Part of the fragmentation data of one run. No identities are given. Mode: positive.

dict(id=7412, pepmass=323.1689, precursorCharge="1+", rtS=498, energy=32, peaks=[(263.137, 100), (208.883, 57), (218.868, 48), (308.933, 33), (72.937, 16), (220.885, 16), (190.874, 16), (206.868, 15), (276.875, 13), (287.166, 11), (215.892, 10), (258.863, 9), (219.873, 8), (234.901, 8), (251.146, 8), (202.872, 8), (155.099, 8)])

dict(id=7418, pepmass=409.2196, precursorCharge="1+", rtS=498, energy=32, peaks=[(409.220, 100), (391.206, 4), (86.096, 2), (84.044, 1)])

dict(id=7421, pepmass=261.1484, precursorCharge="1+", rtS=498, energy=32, peaks=[(163.075, 100), (243.137, 78), (233.154, 70), (135.081, 54), (201.127, 52), (137.060, 44), (165.091, 37), (121.065, 35), (159.117, 34), (215.143, 33), (93.070, 33), (69.070, 32), (173.133, 31), (161.096, 23), (147.080, 22), (219.140, 21), (173.097, 18), (119.086, 18), (105.070, 18), (131.086, 17), (157.102, 17), (159.082, 16), (149.061, 15), (81.070, 15), (183.118, 15), (111.081, 15), (109.065, 14), (151.075, 14)])

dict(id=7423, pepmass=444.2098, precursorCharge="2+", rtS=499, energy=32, peaks=[(412.118, 100), (430.128, 93), (329.080, 38), (347.091, 25), (172.028, 11), (217.082, 10), (303.100, 9), (319.097, 9), (297.055, 8), (285.092, 8), (245.077, 7), (301.087, 7), (315.066, 6), (413.121, 5), (190.039, 5), (643.343, 5), (269.061, 5), (429.995, 5), (84.081, 4), (184.028, 4), (129.102, 4), (102.055, 4), (416.139, 4), (181.062, 4), (86.097, 4), (428.141, 4), (88.039, 4), (302.068, 3)])

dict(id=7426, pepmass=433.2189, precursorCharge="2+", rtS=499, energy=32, peaks=[(133.061, 100), (136.076, 65), (245.076, 57), (86.097, 40), (217.081, 30), (92.103, 26), (187.576, 26), (110.072, 23)])

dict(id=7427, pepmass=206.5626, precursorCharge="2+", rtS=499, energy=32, peaks=[(191.972, 100), (177.957, 86), (145.967, 67), (127.956, 46), (159.946, 35), (163.977, 27), (192.970, 15), (141.936, 14), (144.959, 12), (102.949, 11), (178.959, 11), (173.960, 11), (83.930, 10), (84.960, 10), (116.053, 9), (146.968, 9), (146.997, 8), (174.992, 7), (165.008, 6), (128.957, 6), (119.951, 5), (84.045, 5), (160.948, 4), (84.938, 4), (101.941, 4), (128.986, 4), (116.965, 4), (67.935, 3)])

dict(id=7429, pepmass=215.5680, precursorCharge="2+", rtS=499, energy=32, peaks=[(84.044, 100), (182.903, 92), (99.081, 89), (182.942, 81), (168.925, 76), (154.124, 75), (84.960, 70), (200.952, 64), (84.081, 57), (172.134, 42), (186.934, 39), (185.904, 39), (188.025, 38), (203.915, 36), (187.027, 33), (127.123, 28), (184.914, 27), (129.140, 24), (183.031, 20), (109.101, 20), (421.317, 19), (95.085, 18), (65.718, 18), (90.947, 18), (71.473, 17)])

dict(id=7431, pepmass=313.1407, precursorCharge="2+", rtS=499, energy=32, peaks=[(299.062, 100), (313.141, 57), (91.054, 27), (281.050, 24), (149.024, 12), (283.031, 9), (291.128, 8), (265.022, 7), (297.047, 6), (291.630, 5), (300.058, 4), (269.116, 4), (296.954, 3), (105.135, 3), (112.802, 3)])

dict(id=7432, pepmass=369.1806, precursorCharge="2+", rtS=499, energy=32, peaks=[(369.182, 100), (715.369, 15), (147.117, 9), (161.134, 9), (95.086, 5), (89.060, 5), (83.086, 4), (72.339, 4)])

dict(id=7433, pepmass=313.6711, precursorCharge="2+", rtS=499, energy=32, peaks=[(299.062, 100), (300.064, 27), (91.054, 25), (281.053, 22), (149.023, 15), (283.031, 8), (286.042, 8), (282.054, 7), (302.796, 7), (297.045, 6), (291.127, 6), (298.983, 5), (299.140, 4), (298.043, 4), (265.021, 3)])

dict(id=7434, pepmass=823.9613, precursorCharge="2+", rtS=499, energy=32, peaks=[(823.954, 100), (120.081, 41), (129.102, 29), (276.135, 28), (165.103, 18), (147.077, 7), (240.135, 7), (216.097, 6), (186.125, 5), (750.935, 5), (660.366, 5), (987.534, 5), (259.108, 5), (130.050, 4), (759.432, 4), (751.420, 4), (260.161, 4), (742.416, 4), (858.503, 4), (460.284, 4), (815.918, 4), (789.391, 3), (136.075, 3), (888.469, 3), (371.231, 3), (195.083, 3), (389.222, 3), (630.344, 3)])

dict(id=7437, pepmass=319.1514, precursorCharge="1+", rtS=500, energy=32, peaks=[(319.152, 100), (301.138, 2), (218.869, 1), (202.874, 1)])

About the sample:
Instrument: Thermo Q Exactive HF-X Orbitrap
Sample: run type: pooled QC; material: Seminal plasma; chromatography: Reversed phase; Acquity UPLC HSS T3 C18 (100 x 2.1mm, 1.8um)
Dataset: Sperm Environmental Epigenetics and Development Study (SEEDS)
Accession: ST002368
